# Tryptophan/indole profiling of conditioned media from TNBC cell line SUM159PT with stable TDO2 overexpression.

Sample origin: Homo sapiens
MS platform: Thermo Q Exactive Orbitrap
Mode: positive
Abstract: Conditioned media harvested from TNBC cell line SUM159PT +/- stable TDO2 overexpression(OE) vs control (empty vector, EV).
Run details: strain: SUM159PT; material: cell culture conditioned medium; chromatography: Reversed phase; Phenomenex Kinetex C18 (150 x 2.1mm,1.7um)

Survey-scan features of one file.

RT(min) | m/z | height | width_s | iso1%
1.73 | 475.324 | 1.0e7 | 2 | 25
1.73 | 227.677 | 2.3e6 | 1 | -
1.73 | 470.369 | 1.7e6 | 2 | 28
1.73 | 283.717 | 1.4e6 | 2 | 29
1.74 | 112.018 | 3.5e6 | 5 | -
1.74 | 316.129 | 7.7e5 | 1 | -
1.74 | 105.033 | 7.6e5 | 1 | -
1.74 | 277.118 | 7.5e5 | 1 | -
1.74 | 118.065 | 7.3e5 | 2 | -
1.74 | 498.400 | 7.0e5 | 1 | 31
1.74 | 149.023 | 6.9e5 | 2 | 9
1.74 | 170.117 | 6.7e5 | 2 | -
1.74 | 154.990 | 2.2e6 | 11 | 4
1.74 | 180.065 | 1.5e6 | 1 | 9
1.74 | 158.986 | 9.0e5 | 11 | -
1.74 | 111.522 | 7.9e5 | 11 | -
1.75 | 111.020 | 9.8e6 | 10 | -
1.75 | 112.018 | 3.7e6 | 7 | -
1.77 | 83.060 | 4.7e7 | 1 | 7
1.77 | 299.148 | 8.6e6 | 2 | 16
1.77 | 135.080 | 4.9e6 | 2 | 8
1.77 | 165.076 | 3.8e6 | 2 | 6
1.77 | 321.130 | 3.0e6 | 2 | 16
1.77 | 139.018 | 9.9e5 | 9 | -
1.77 | 172.133 | 1.3e6 | 2 | 9
1.78 | 251.185 | 1.0e6 | 2 | 12
1.79 | 273.167 | 1.0e6 | 2 | 14
1.80 | 110.020 | 4.6e6 | 12 | -
1.80 | 139.988 | 2.0e6 | 10 | -
1.80 | 137.132 | 1.2e6 | 2 | 9
1.80 | 132.531 | 1.1e6 | 6 | -
1.80 | 122.547 | 8.6e5 | 7 | -
1.80 | 141.983 | 7.2e5 | 12 | -
1.81 | 83.060 | 6.4e7 | 5 | -
1.81 | 114.073 | 6.7e5 | 8 | 11
1.81 | 181.014 | 6.6e5 | 12 | 6
1.81 | 84.057 | 6.5e5 | 7 | 6
1.82 | 246.242 | 1.0e6 | 2 | 15
1.82 | 213.196 | 6.9e5 | 2 | 14
1.82 | 131.533 | 2.5e6 | 9 | -
1.82 | 76.039 | 9.8e5 | 5 | -
1.82 | 144.982 | 6.6e5 | 11 | -
1.84 | 83.060 | 7.8e7 | 2 | 5
1.84 | 111.020 | 7.5e6 | 4 | -
1.84 | 163.133 | 3.4e6 | 1 | 8
1.84 | 185.115 | 2.0e6 | 1 | 9
1.84 | 139.988 | 1.6e6 | 4 | -
1.84 | 84.081 | 1.6e6 | 5 | -
1.84 | 107.070 | 6.6e5 | 1 | -
1.86 | 363.216 | 6.1e6 | 2 | 21
1.87 | 83.060 | 7.3e7 | 4 | 5
1.87 | 183.078 | 2.2e6 | 2 | 6
1.87 | 97.076 | 8.0e5 | 8 | 6
1.87 | 132.531 | 7.5e5 | 4 | -
1.88 | 760.584 | 9.5e5 | 9 | 47
1.88 | 274.273 | 4.1e6 | 2 | 16
1.88 | 226.180 | 2.6e6 | 1 | 12
1.88 | 244.190 | 2.2e6 | 1 | 13
1.88 | 241.227 | 9.5e5 | 2 | 13
1.89 | 230.247 | 6.8e5 | 2 | 14
1.89 | 734.568 | 6.6e5 | 9 | 44
1.95 | 83.060 | 1.9e7 | 2 | -
1.98 | 228.195 | 7.9e5 | 3 | 13
2.01 | 83.060 | 5.4e6 | 4 | -
2.05 | 387.192 | 1.7e6 | 3 | 21
2.09 | 83.060 | 1.2e6 | 3 | -
2.13 | 83.060 | 1.4e6 | 3 | -
2.24 | 83.060 | 1.3e6 | 3 | 5
2.30 | 83.060 | 1.0e6 | 3 | -
2.50 | 83.060 | 1.7e6 | 6 | 0
2.56 | 83.060 | 1.4e6 | 3 | 0
2.62 | 83.060 | 1.7e6 | 2 | -
2.63 | 83.060 | 1.2e6 | 2 | -
2.69 | 83.060 | 1.6e6 | 3 | -
2.74 | 83.060 | 1.8e6 | 11 | 5
2.99 | 83.060 | 1.2e6 | 8 | -
3.24 | 83.060 | 1.2e6 | 6 | 5
3.33 | 83.060 | 9.4e5 | 7 | -
3.50 | 83.060 | 8.1e5 | 7 | -
3.53 | 83.060 | 9.4e5 | 6 | -
3.72 | 144.982 | 9.4e5 | 3 | 4
3.72 | 105.042 | 9.1e5 | 2 | -
3.72 | 102.128 | 6.5e5 | 1 | 6
3.72 | 226.951 | 6.5e5 | 2 | -
3.74 | 83.060 | 9.1e6 | 1 | -
3.75 | 89.507 | 7.8e6 | 1 | -
3.75 | 94.045 | 5.5e6 | 2 | 2
3.75 | 226.012 | 2.6e6 | 5 | -
3.75 | 330.915 | 9.5e5 | 4 | -
3.76 | 131.533 | 3.9e7 | 4 | 1
3.76 | 139.988 | 2.9e7 | 6 | -
3.76 | 102.034 | 2.2e7 | 1 | -
3.76 | 132.531 | 1.5e7 | 3 | -
3.76 | 181.014 | 1.1e7 | 5 | 5
3.76 | 141.983 | 1.1e7 | 5 | 4
3.76 | 184.985 | 8.5e6 | 4 | 5
3.76 | 122.547 | 7.9e6 | 5 | -
3.76 | 111.519 | 7.4e6 | 6 | -
3.76 | 207.017 | 7.3e6 | 4 | 7
3.76 | 132.035 | 4.1e6 | 4 | -
3.76 | 167.013 | 3.8e6 | 6 | 6
3.76 | 123.040 | 1.5e6 | 13 | -
3.76 | 110.015 | 1.1e6 | 6 | -
3.76 | 228.007 | 1.0e6 | 5 | 8
3.76 | 133.033 | 9.7e5 | 1 | -
3.76 | 185.983 | 8.8e5 | 5 | -
3.76 | 88.509 | 8.6e5 | 1 | -
3.76 | 95.044 | 7.7e5 | 6 | -
3.76 | 151.035 | 7.5e5 | 6 | 13
3.76 | 208.015 | 7.2e5 | 4 | -
3.76 | 114.558 | 7.0e5 | 2 | -
3.76 | 123.049 | 6.8e5 | 6 | -
3.76 | 117.028 | 6.7e5 | 1 | -
3.76 | 140.986 | 9.6e5 | 5 | -
3.77 | 83.060 | 5.3e7 | 2 | -
3.77 | 115.015 | 1.4e6 | 4 | -
3.77 | 68.993 | 1.2e6 | 2 | -
3.78 | 130.533 | 7.1e6 | 4 | -
3.78 | 111.522 | 6.4e6 | 6 | -
3.78 | 114.017 | 3.1e6 | 5 | -
3.78 | 91.504 | 1.8e6 | 3 | -
3.78 | 90.526 | 1.5e6 | 12 | -
3.78 | 108.023 | 1.2e6 | 6 | -
3.78 | 84.057 | 6.9e5 | 2 | -
3.78 | 133.033 | 6.7e5 | 4 | -
3.78 | 110.020 | 3.5e8 | 6 | 0
3.78 | 83.060 | 8.3e7 | 2 | -
3.78 | 111.020 | 7.0e7 | 6 | 0
3.78 | 98.512 | 2.1e7 | 2 | -
3.78 | 102.034 | 1.9e7 | 2 | 0
3.78 | 109.522 | 8.3e6 | 5 | -
3.78 | 224.011 | 5.8e6 | 6 | 7
3.78 | 90.507 | 4.3e6 | 4 | -
3.78 | 94.045 | 4.2e6 | 2 | -
3.78 | 328.915 | 3.4e6 | 5 | 12
3.78 | 130.522 | 2.6e6 | 6 | -
3.78 | 81.520 | 2.1e6 | 3 | -
3.78 | 112.519 | 1.9e6 | 6 | -
3.78 | 102.535 | 1.8e6 | 6 | -
3.78 | 287.888 | 1.2e6 | 4 | -
3.78 | 190.979 | 9.9e5 | 6 | -
3.78 | 179.014 | 9.7e5 | 4 | -
3.78 | 318.886 | 9.7e5 | 4 | -
3.78 | 116.015 | 9.1e5 | 5 | -
3.78 | 112.518 | 7.4e5 | 6 | -
3.78 | 90.007 | 6.5e5 | 4 | -
3.79 | 182.985 | 5.6e7 | 5 | 4
3.79 | 205.017 | 2.1e7 | 4 | 5
3.79 | 163.990 | 9.1e6 | 4 | 5
3.79 | 167.998 | 5.0e6 | 8 | 3
3.79 | 169.977 | 2.4e6 | 5 | -
3.79 | 181.988 | 1.4e6 | 6 | 17
3.79 | 203.021 | 1.2e6 | 4 | 7
3.79 | 140.951 | 1.2e6 | 5 | -
3.79 | 117.028 | 1.1e6 | 2 | -
3.79 | 208.039 | 7.3e5 | 7 | -
3.79 | 131.035 | 7.0e5 | 4 | -
3.79 | 192.976 | 6.5e5 | 6 | -
3.79 | 154.990 | 1.4e8 | 7 | 3
3.79 | 89.507 | 3.0e7 | 3 | -
3.79 | 113.963 | 2.2e7 | 8 | 2
3.79 | 196.016 | 2.0e7 | 6 | 5
3.79 | 138.995 | 1.9e7 | 5 | 3
3.79 | 152.995 | 9.0e6 | 7 | 3
3.79 | 137.987 | 6.3e6 | 5 | 5
3.79 | 141.958 | 4.7e6 | 5 | 2
3.79 | 180.022 | 3.4e6 | 5 | 5
3.79 | 180.990 | 2.7e6 | 5 | 4
3.79 | 149.988 | 2.5e6 | 5 | 4
3.79 | 153.993 | 2.4e6 | 9 | -
3.79 | 97.969 | 2.1e6 | 5 | -
3.79 | 97.991 | 1.5e6 | 19 | -
3.79 | 194.021 | 1.2e6 | 5 | 9
3.79 | 111.984 | 1.1e6 | 5 | -
3.79 | 150.996 | 1.1e6 | 7 | -
3.79 | 200.995 | 1.0e6 | 5 | -
3.79 | 137.000 | 9.9e5 | 4 | -
3.79 | 178.990 | 9.8e5 | 9 | -
3.79 | 157.988 | 7.0e5 | 8 | -
3.79 | 124.956 | 6.9e5 | 7 | -
3.80 | 155.987 | 8.1e5 | 5 | -
3.80 | 81.520 | 2.1e6 | 1 | -
3.81 | 89.506 | 4.0e7 | 2 | 10
3.81 | 110.521 | 3.6e7 | 4 | -
3.81 | 109.022 | 2.1e7 | 6 | 2
3.81 | 102.034 | 2.0e7 | 7 | -
3.81 | 172.956 | 7.1e6 | 7 | -
3.81 | 139.018 | 5.4e6 | 12 | 4
3.81 | 128.951 | 2.6e6 | 6 | -
3.81 | 88.509 | 2.4e6 | 3 | 7
3.81 | 116.524 | 2.1e6 | 7 | -
3.81 | 110.023 | 1.7e6 | 6 | -
3.81 | 97.514 | 1.6e6 | 41 | 13
3.81 | 109.524 | 1.4e6 | 6 | 13
3.81 | 117.028 | 1.3e6 | 2 | -
3.81 | 110.025 | 1.1e6 | 5 | -
3.81 | 89.008 | 7.7e5 | 6 | -
3.81 | 98.512 | 2.9e7 | 2 | 0
3.81 | 156.991 | 9.5e6 | 11 | -
3.81 | 213.982 | 4.9e6 | 7 | 6
3.81 | 158.986 | 3.6e6 | 12 | -
3.81 | 223.988 | 2.3e6 | 11 | -
3.81 | 155.990 | 2.2e6 | 7 | 14
3.81 | 110.024 | 2.1e6 | 6 | -
3.81 | 84.081 | 2.0e6 | 13 | 7
3.81 | 68.993 | 2.0e6 | 3 | -
3.81 | 90.008 | 2.0e6 | 5 | -
3.81 | 174.953 | 1.7e6 | 7 | -
3.81 | 99.014 | 1.5e6 | 11 | -
3.81 | 199.975 | 1.3e6 | 3 | -
3.81 | 111.968 | 1.2e6 | 9 | -
3.81 | 126.972 | 1.0e6 | 10 | -
3.81 | 77.999 | 8.4e5 | 4 | -
3.81 | 201.975 | 8.1e5 | 4 | -
3.81 | 166.991 | 7.3e5 | 9 | -
3.81 | 119.025 | 6.5e5 | 4 | -
3.82 | 83.060 | 8.4e7 | 3 | 5
3.83 | 144.982 | 2.4e6 | 15 | 4
3.83 | 81.520 | 2.0e6 | 3 | -
3.83 | 88.509 | 2.0e6 | 1 | 8
3.85 | 115.964 | 9.8e5 | 18 | -
3.86 | 83.060 | 7.6e7 | 2 | 0
3.87 | 89.507 | 1.9e7 | 2 | -
3.87 | 282.910 | 5.8e6 | 6 | 13
3.87 | 68.993 | 1.2e6 | 5 | -
3.87 | 88.509 | 1.2e6 | 3 | -
3.87 | 165.983 | 9.6e5 | 9 | -
3.87 | 280.915 | 6.6e5 | 5 | -
3.87 | 199.029 | 1.1e6 | 19 | -
3.88 | 110.020 | 1.4e8 | 9 | 0
3.89 | 99.513 | 7.1e5 | 1 | -
3.89 | 83.060 | 6.6e7 | 2 | -
3.89 | 91.504 | 6.9e5 | 3 | -
3.90 | 89.507 | 1.7e7 | 3 | -
3.93 | 83.060 | 6.5e7 | 3 | -
3.93 | 109.022 | 7.1e6 | 12 | -
3.93 | 88.509 | 6.9e5 | 5 | -
3.94 | 110.521 | 1.1e7 | 4 | -
3.94 | 81.520 | 1.2e6 | 2 | -
3.94 | 89.507 | 1.4e7 | 5 | -
3.94 | 68.993 | 8.9e5 | 3 | -
3.95 | 110.016 | 7.2e5 | 5 | -
3.96 | 98.512 | 2.0e7 | 3 | -
3.96 | 90.507 | 1.5e6 | 3 | -
3.96 | 81.520 | 1.3e6 | 6 | -
3.97 | 83.060 | 6.3e7 | 3 | -
3.98 | 154.990 | 5.6e7 | 7 | -
3.98 | 110.521 | 8.9e6 | 10 | -
3.98 | 139.988 | 5.6e6 | 8 | -
3.98 | 130.008 | 8.6e5 | 27 | -
3.98 | 171.034 | 7.7e5 | 20 | -
4.01 | 102.034 | 1.1e7 | 1 | -
4.01 | 94.045 | 2.8e6 | 4 | -
4.01 | 90.507 | 1.1e6 | 2 | -
4.01 | 76.039 | 1.4e6 | 11 | -
4.02 | 89.507 | 9.9e6 | 4 | -
4.02 | 143.040 | 2.4e6 | 14 | -
4.02 | 90.526 | 1.8e6 | 6 | -
4.02 | 170.096 | 1.1e6 | 45 | -
4.03 | 111.039 | 1.7e6 | 7 | -
4.05 | 76.039 | 1.4e6 | 1 | -
4.05 | 145.035 | 6.6e5 | 27 | -
4.07 | 90.526 | 1.6e6 | 2 | -
4.07 | 98.512 | 1.5e7 | 1 | -
4.08 | 83.060 | 3.8e7 | 5 | 4
4.08 | 98.512 | 1.9e7 | 2 | -
4.08 | 81.520 | 1.1e6 | 8 | -
4.09 | 137.987 | 4.9e6 | 14 | -
4.09 | 97.991 | 8.6e5 | 8 | -
4.10 | 111.984 | 1.2e6 | 6 | -
4.10 | 227.982 | 1.6e6 | 14 | 6
4.11 | 89.507 | 8.6e6 | 2 | -
4.12 | 199.988 | 6.6e6 | 14 | -
4.12 | 128.951 | 3.3e6 | 14 | 2
4.12 | 186.956 | 2.7e6 | 22 | -
4.12 | 90.526 | 2.2e6 | 1 | -
4.12 | 169.977 | 2.1e6 | 14 | 4
4.12 | 76.039 | 1.5e6 | 6 | 3
4.12 | 111.984 | 1.5e6 | 3 | 4
4.12 | 162.998 | 8.7e5 | 20 | -
4.12 | 190.993 | 8.4e5 | 16 | -
4.16 | 90.526 | 2.2e6 | 2 | -
4.17 | 171.993 | 3.0e6 | 15 | -
4.19 | 83.060 | 2.1e7 | 6 | -
4.20 | 98.512 | 2.0e7 | 3 | -
4.22 | 102.034 | 6.3e6 | 3 | -
4.22 | 158.961 | 6.2e6 | 24 | -
4.22 | 139.982 | 1.7e6 | 7 | -
4.22 | 143.040 | 1.6e6 | 8 | -
4.22 | 81.520 | 9.9e5 | 10 | -
4.26 | 98.512 | 2.1e7 | 3 | 4
4.26 | 76.039 | 1.5e6 | 19 | -
4.26 | 118.086 | 1.3e6 | 26 | -
4.26 | 98.014 | 6.7e5 | 41 | -
4.26 | 113.964 | 1.3e7 | 14 | -
4.30 | 83.060 | 7.8e6 | 2 | -
4.32 | 90.526 | 3.0e6 | 10 | -
4.32 | 131.974 | 2.1e6 | 37 | -
4.32 | 99.512 | 1.2e6 | 37 | -
4.32 | 130.966 | 8.3e5 | 37 | -
4.35 | 98.512 | 1.6e7 | 2 | -
4.36 | 90.526 | 2.6e6 | 2 | -
4.47 | 98.512 | 1.2e7 | 5 | -
4.47 | 90.526 | 2.5e6 | 10 | -
4.48 | 83.060 | 3.9e6 | 2 | -
4.51 | 141.959 | 3.9e6 | 33 | 2
4.57 | 98.512 | 8.7e6 | 9 | -
4.57 | 159.969 | 2.0e6 | 27 | -
4.59 | 113.964 | 6.8e6 | 2 | -
4.61 | 83.060 | 2.4e6 | 2 | -
4.66 | 110.020 | 4.1e6 | 6 | -
4.66 | 90.526 | 2.2e6 | 4 | -
4.67 | 170.096 | 8.3e5 | 6 | -
4.73 | 113.964 | 6.2e6 | 9 | -
4.73 | 110.020 | 4.9e6 | 3 | -
4.73 | 90.526 | 2.6e6 | 4 | -
4.74 | 98.512 | 7.5e6 | 6 | -
4.77 | 110.020 | 4.6e6 | 3 | 0
4.79 | 170.096 | 8.2e5 | 4 | -
4.79 | 83.060 | 3.3e6 | 2 | -
4.80 | 113.964 | 5.2e6 | 10 | -
4.80 | 110.020 | 4.7e6 | 2 | -
4.85 | 98.512 | 4.7e6 | 2 | -
4.90 | 110.020 | 4.5e6 | 7 | -
4.90 | 102.034 | 1.9e6 | 12 | -
4.91 | 98.512 | 5.8e6 | 2 | -
4.91 | 83.060 | 4.5e6 | 10 | -
4.93 | 170.096 | 7.5e5 | 3 | -
